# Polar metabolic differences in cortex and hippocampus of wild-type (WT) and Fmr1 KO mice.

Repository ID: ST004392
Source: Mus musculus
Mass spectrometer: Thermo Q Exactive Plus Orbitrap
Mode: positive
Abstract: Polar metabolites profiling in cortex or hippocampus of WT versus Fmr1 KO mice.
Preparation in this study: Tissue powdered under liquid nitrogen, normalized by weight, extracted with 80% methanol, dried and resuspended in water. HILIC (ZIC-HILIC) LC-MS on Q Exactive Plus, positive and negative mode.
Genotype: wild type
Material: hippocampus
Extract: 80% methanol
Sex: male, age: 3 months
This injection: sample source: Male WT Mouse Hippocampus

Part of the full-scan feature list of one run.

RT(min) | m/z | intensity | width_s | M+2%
4.06 | 160.133 | 2.8e5 | 27 | -
4.06 | 127.123 | 1.9e5 | 22 | -
4.06 | 284.961 | 1.3e5 | 130 | -
4.06 | 205.086 | 1.1e5 | 14 | -
4.06 | 280.162 | 1.0e5 | 53 | -
4.06 | 491.207 | 9.0e4 | 23 | -
4.06 | 139.087 | 8.0e4 | 16 | -
4.06 | 231.251 | 7.7e4 | 35 | -
4.06 | 163.075 | 6.7e4 | 61 | -
4.06 | 481.187 | 6.5e4 | 12 | -
4.08 | 416.373 | 5.8e5 | 71 | -
4.08 | 250.051 | 5.7e5 | 6 | -
4.08 | 290.074 | 5.3e5 | 7 | -
4.08 | 284.295 | 5.3e5 | 6 | -
4.08 | 243.185 | 5.2e5 | 6 | -
4.08 | 435.166 | 5.1e5 | 6 | -
4.08 | 444.404 | 4.2e5 | 7 | -
4.08 | 97.076 | 4.2e5 | 6 | -
4.08 | 119.035 | 4.1e5 | 29 | -
4.08 | 558.561 | 4.0e5 | 10 | -
4.08 | 131.064 | 3.9e5 | 6 | -
4.08 | 268.080 | 3.8e5 | 26 | -
4.08 | 280.036 | 3.7e5 | 6 | -
4.08 | 143.118 | 3.7e5 | 6 | -
4.08 | 114.128 | 3.3e5 | 6 | -
4.08 | 137.107 | 2.9e5 | 6 | -
4.08 | 129.048 | 2.8e5 | 6 | -
4.08 | 198.128 | 2.8e5 | 16 | -
4.08 | 213.138 | 2.8e5 | 7 | -
4.08 | 94.066 | 2.7e5 | 6 | -
4.08 | 133.076 | 2.5e5 | 14 | -
4.08 | 156.042 | 2.4e5 | 7 | -
4.08 | 200.143 | 2.4e5 | 23 | -
4.08 | 229.170 | 2.4e5 | 13 | -
4.08 | 73.077 | 2.4e5 | 16 | -
4.08 | 134.060 | 2.4e5 | 9 | -
4.08 | 152.071 | 2.3e5 | 13 | -
4.08 | 122.097 | 2.3e5 | 6 | -
4.08 | 292.072 | 2.2e5 | 7 | -
4.08 | 153.139 | 2.2e5 | 6 | -
4.08 | 409.270 | 2.1e5 | 16 | -
4.08 | 423.130 | 2.0e5 | 12 | -
4.08 | 169.133 | 2.0e5 | 20 | -
4.08 | 411.093 | 2.0e5 | 4 | -
4.08 | 183.095 | 1.9e5 | 6 | -
4.08 | 393.297 | 1.8e5 | 4 | -
4.08 | 99.092 | 1.7e5 | 6 | -
4.08 | 85.076 | 1.7e5 | 14 | -
4.08 | 108.081 | 1.7e5 | 6 | -
4.08 | 110.060 | 1.6e5 | 7 | -
4.08 | 126.055 | 1.6e5 | 20 | -
4.08 | 112.087 | 1.6e5 | 7 | -
4.08 | 150.077 | 1.6e5 | 10 | -
4.08 | 120.102 | 1.5e5 | 19 | -
4.08 | 119.049 | 1.5e5 | 43 | -
4.08 | 138.128 | 1.5e5 | 13 | -
4.08 | 123.092 | 1.5e5 | 17 | -
4.08 | 122.060 | 1.4e5 | 10 | -
4.08 | 98.072 | 1.3e5 | 10 | -
4.08 | 188.107 | 1.2e5 | 12 | -
4.08 | 245.165 | 1.2e5 | 19 | -
4.08 | 239.148 | 1.2e5 | 78 | -
4.08 | 109.076 | 1.2e5 | 22 | -
4.08 | 369.083 | 1.2e5 | 14 | -
4.08 | 413.091 | 1.1e5 | 17 | -
4.08 | 151.087 | 1.1e5 | 9 | -
4.08 | 232.169 | 1.1e5 | 56 | -
4.08 | 167.081 | 1.1e5 | 22 | -
4.08 | 89.071 | 1.1e5 | 59 | -
4.08 | 198.055 | 1.0e5 | 20 | -
4.08 | 197.165 | 1.0e5 | 12 | -
4.08 | 83.086 | 9.7e4 | 95 | -
4.08 | 140.070 | 8.8e4 | 17 | -
4.08 | 186.076 | 8.2e4 | 10 | -
4.08 | 165.102 | 7.5e4 | 10 | -
4.08 | 137.071 | 7.4e4 | 27 | -
4.08 | 224.092 | 7.0e4 | 39 | -
4.08 | 400.244 | 6.9e4 | 7 | -
4.08 | 198.185 | 6.4e4 | 49 | -
4.08 | 101.116 | 6.3e4 | 58 | -
4.11 | 272.096 | 4.9e5 | 23 | -
4.11 | 268.059 | 2.5e5 | 17 | -
4.11 | 268.136 | 1.8e5 | 26 | -
4.11 | 129.139 | 1.1e5 | 6 | -
4.11 | 143.064 | 9.5e4 | 19 | -
4.11 | 109.101 | 9.2e4 | 140 | -
4.11 | 141.091 | 7.8e4 | 55 | -
4.11 | 237.196 | 5.9e4 | 14 | -
4.11 | 73.085 | 4.4e4 | 13 | -
4.13 | 294.100 | 5.5e5 | 33 | -
4.13 | 169.061 | 1.4e5 | 42 | -
4.13 | 373.079 | 1.3e5 | 26 | -
4.13 | 269.160 | 9.1e4 | 43 | -
4.13 | 139.075 | 4.7e4 | 19 | -
4.15 | 268.084 | 6.2e5 | 26 | -
4.15 | 268.127 | 2.6e5 | 29 | -
4.15 | 293.104 | 1.7e5 | 35 | -
4.15 | 132.089 | 9.4e4 | 33 | -
4.15 | 180.129 | 8.5e4 | 39 | -
4.15 | 178.072 | 8.1e4 | 19 | -
